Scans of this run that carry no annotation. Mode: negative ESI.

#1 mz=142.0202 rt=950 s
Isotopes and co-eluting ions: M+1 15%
- Top: 59.013, 60.017

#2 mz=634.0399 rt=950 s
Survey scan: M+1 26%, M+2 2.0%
- Top: 141.017
- High: 59.013, 142.020
- Low: 60.017, 223.020

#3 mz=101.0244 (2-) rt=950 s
- Top: 55.018, 73.029
- High: 59.013, 83.014, 101.024
- Low: 57.034, 71.013

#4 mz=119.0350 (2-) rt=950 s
- Top: 59.013
- Mid: 71.013

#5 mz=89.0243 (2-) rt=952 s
- Top: 59.013
- High: 71.013
- Mid: 89.024

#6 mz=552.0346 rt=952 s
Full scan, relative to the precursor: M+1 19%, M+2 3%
- Top: 141.017
- High: 59.013, 142.020
- Low: 60.017

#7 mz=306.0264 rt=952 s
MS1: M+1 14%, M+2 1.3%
- Top: 59.013
- High: 60.017, 141.017, 142.020

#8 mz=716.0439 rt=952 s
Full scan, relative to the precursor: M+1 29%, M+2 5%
- Top: 141.017
- High: 142.020
- Mid: 59.013, 223.020
- Low: 224.023

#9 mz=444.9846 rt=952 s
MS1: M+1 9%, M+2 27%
- Top: 116.973
- Mid: 59.013, 141.017

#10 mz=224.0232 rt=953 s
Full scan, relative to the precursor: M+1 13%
- Top: 59.013
- High: 60.017, 142.020
- Mid: 141.017

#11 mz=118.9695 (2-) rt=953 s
- Top: 59.013
- Mid: 71.013
- Low: 101.024

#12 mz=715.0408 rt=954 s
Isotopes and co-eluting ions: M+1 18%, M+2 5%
- Top: 141.017
- Mid: 59.013, 223.020

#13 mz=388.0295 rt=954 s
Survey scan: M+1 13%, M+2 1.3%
- Top: 59.013, 141.017, 142.020
- Mid: 60.017

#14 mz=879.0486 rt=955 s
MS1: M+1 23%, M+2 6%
- Top: 141.017
- Mid: 223.020
- Low: 305.023

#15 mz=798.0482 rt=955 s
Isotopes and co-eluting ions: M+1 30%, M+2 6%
- Top: 141.017
- High: 142.020
- Mid: 59.013, 223.020
- Low: 224.024

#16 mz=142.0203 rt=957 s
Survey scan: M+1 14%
- Top: 59.013, 60.017

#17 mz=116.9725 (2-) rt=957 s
- Top: 59.013
- Mid: 73.029, 91.632, 116.973

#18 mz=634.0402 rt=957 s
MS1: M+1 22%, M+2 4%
- Top: 141.017
- High: 59.013, 142.020
- Low: 60.017, 223.020

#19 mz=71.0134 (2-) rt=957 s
- Top: 71.013
- Low: 50.729, 50.756, 54.007, 54.849, 60.269, 75.297, 75.299, 77.679, 85.835, 87.413

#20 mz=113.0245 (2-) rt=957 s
- Top: 85.029
- High: 57.034, 113.025
- Mid: 55.018, 84.021
- Low: 83.014, 95.014

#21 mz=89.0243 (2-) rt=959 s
- Top: 59.013
- High: 71.013
- Mid: 89.024

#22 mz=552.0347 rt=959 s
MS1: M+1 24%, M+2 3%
- Top: 141.017
- High: 59.013, 142.020
- Low: 60.017

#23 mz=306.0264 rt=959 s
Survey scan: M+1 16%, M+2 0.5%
- Top: 59.013
- High: 60.017, 141.017, 142.020

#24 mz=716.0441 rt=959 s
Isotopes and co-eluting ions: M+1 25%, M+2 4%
- Top: 141.017
- High: 142.020
- Mid: 59.013, 223.020
- Low: 224.024

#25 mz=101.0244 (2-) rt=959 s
- Top: 55.018, 73.029
- High: 59.013, 83.014, 101.024
- Mid: 91.633
- Low: 71.013

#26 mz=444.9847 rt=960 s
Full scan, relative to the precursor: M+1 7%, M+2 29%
- Top: 116.973
- Mid: 59.013, 141.017

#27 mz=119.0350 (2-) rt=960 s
- Top: 59.013
- Mid: 71.013

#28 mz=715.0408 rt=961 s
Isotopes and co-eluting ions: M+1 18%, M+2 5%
- Top: 141.017
- Mid: 59.013, 223.020

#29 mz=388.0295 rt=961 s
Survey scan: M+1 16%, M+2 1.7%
- Top: 59.013, 141.017, 142.020
- Mid: 60.017

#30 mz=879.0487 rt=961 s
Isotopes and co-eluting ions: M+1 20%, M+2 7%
- Top: 141.017
- Mid: 223.020
- Low: 305.023

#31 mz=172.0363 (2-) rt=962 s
- Top: 79.957, 172.036
- Mid: 93.973, 106.981, 219.081
- Low: 80.965, 163.031, 191.050, 235.076, 237.092

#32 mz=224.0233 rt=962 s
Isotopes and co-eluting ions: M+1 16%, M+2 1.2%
- Top: 59.013
- High: 60.017, 142.020
- Mid: 141.017

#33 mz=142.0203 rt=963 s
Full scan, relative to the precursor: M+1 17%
- Top: 59.013, 60.017

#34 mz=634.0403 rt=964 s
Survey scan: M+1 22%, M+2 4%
- Top: 141.017
- High: 59.013, 142.020
- Low: 60.017, 223.020

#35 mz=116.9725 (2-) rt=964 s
- Top: 59.013
- Mid: 73.029, 116.973

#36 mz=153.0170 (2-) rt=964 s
- Top: 71.013
- Low: 59.013

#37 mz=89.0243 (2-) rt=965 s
- Top: 59.013
- High: 71.013
- Mid: 89.024

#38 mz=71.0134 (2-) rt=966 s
- Top: 71.013
- Low: 58.714, 63.096, 64.359, 66.188, 66.251, 66.596, 74.076, 74.836, 81.376, 84.477

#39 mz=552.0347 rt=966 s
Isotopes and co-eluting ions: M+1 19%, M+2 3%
- Top: 141.017
- High: 59.013, 142.020
- Low: 60.017

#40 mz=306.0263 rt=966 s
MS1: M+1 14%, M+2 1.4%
- Top: 59.013
- High: 60.017, 141.017, 142.020

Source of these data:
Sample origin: Mus musculus
Instrument: Thermo Exactive Plus Orbitrap
Preparation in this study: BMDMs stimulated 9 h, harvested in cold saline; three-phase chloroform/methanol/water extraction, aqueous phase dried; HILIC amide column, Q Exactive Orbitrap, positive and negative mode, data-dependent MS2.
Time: 9 h
Treatment: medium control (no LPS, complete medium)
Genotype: wild type
Material: bone marrow-derived macrophages
Method: HILIC, negative mode
Study: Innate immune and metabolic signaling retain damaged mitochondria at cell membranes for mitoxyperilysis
